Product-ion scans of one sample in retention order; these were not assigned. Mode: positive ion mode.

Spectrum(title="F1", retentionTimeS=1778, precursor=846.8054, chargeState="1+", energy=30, masses=[71.0863, 88.1126], heights=[5, 100])

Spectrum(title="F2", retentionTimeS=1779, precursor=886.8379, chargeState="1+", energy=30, masses=[85.1018, 102.1282], heights=[15, 100])

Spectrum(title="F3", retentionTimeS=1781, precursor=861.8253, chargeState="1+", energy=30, masses=[85.1018, 102.1282, 103.1315], heights=[14, 100, 10])

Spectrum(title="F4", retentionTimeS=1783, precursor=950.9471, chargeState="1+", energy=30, masses=[85.1018, 102.1281], heights=[8, 100])

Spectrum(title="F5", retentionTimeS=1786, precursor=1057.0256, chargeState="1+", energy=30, masses=[85.1018, 102.1282], heights=[8, 100])

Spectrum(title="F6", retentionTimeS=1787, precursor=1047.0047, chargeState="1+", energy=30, masses=[85.1018, 88.1126, 102.1281], heights=[9, 21, 100])

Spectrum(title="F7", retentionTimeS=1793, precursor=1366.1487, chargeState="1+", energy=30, masses=[102.1282, 103.1315], heights=[100, 6])

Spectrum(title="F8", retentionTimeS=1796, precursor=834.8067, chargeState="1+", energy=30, masses=[74.0971, 88.1127], heights=[100, 5])

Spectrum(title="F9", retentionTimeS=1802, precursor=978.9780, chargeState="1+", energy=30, masses=[85.1018, 102.1282], heights=[6, 100])

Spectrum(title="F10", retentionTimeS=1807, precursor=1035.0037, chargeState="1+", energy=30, masses=[88.1127, 102.1282], heights=[100, 15])

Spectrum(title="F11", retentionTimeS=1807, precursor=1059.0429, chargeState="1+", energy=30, masses=[85.1018, 102.1282], heights=[6, 100])

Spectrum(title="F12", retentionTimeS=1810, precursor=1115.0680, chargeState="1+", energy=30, masses=[88.1127, 89.1160, 102.1282], heights=[100, 9, 14])

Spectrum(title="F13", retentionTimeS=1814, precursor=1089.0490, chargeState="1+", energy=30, masses=[85.1018, 88.1126, 102.1281, 158.1907], heights=[8, 100, 86, 4])

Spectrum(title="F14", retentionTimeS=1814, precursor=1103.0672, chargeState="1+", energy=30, masses=[85.1018, 102.1282], heights=[7, 100])

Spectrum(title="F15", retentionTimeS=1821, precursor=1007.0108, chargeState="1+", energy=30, masses=[85.1018, 102.1282], heights=[6, 100])

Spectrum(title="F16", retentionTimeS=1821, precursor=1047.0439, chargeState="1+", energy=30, masses=[85.1018, 102.1282], heights=[6, 100])

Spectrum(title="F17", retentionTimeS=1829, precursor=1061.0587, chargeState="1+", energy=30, masses=[85.1018, 102.1281], heights=[6, 100])

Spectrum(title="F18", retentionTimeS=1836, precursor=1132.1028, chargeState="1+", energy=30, masses=[85.1018, 102.1282, 103.1315], heights=[8, 100, 8])

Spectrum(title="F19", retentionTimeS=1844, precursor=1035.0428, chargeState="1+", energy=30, masses=[85.1018, 102.1281], heights=[8, 100])

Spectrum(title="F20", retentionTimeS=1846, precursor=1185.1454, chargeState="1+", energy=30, masses=[85.1018, 102.1282], heights=[10, 100])

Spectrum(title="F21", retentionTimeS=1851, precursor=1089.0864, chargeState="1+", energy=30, masses=[85.1018, 88.1126, 102.1282], heights=[8, 4, 100])

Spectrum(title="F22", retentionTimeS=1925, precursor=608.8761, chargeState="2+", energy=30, masses=[88.1127, 102.1282, 158.9645, 200.9524, 226.9516, 336.9269], heights=[7, 33, 4, 100, 9, 12])

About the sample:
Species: Homo sapiens
Mass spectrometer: Thermo Q Exactive Orbitrap
Preparation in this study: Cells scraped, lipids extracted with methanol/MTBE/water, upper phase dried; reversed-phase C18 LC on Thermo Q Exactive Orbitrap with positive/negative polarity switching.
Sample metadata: material: pancreatic cancer cells; extract: methanol/MTBE/water lipid extraction (upper MTBE phase); strain: MiaPaCa-2; chromatography: Reversed phase; Cadenza CD-C18 HPLC column (3.0 μm) 2.0 mm i.d. x 150 mm length (Imtakt, CD025)
Title: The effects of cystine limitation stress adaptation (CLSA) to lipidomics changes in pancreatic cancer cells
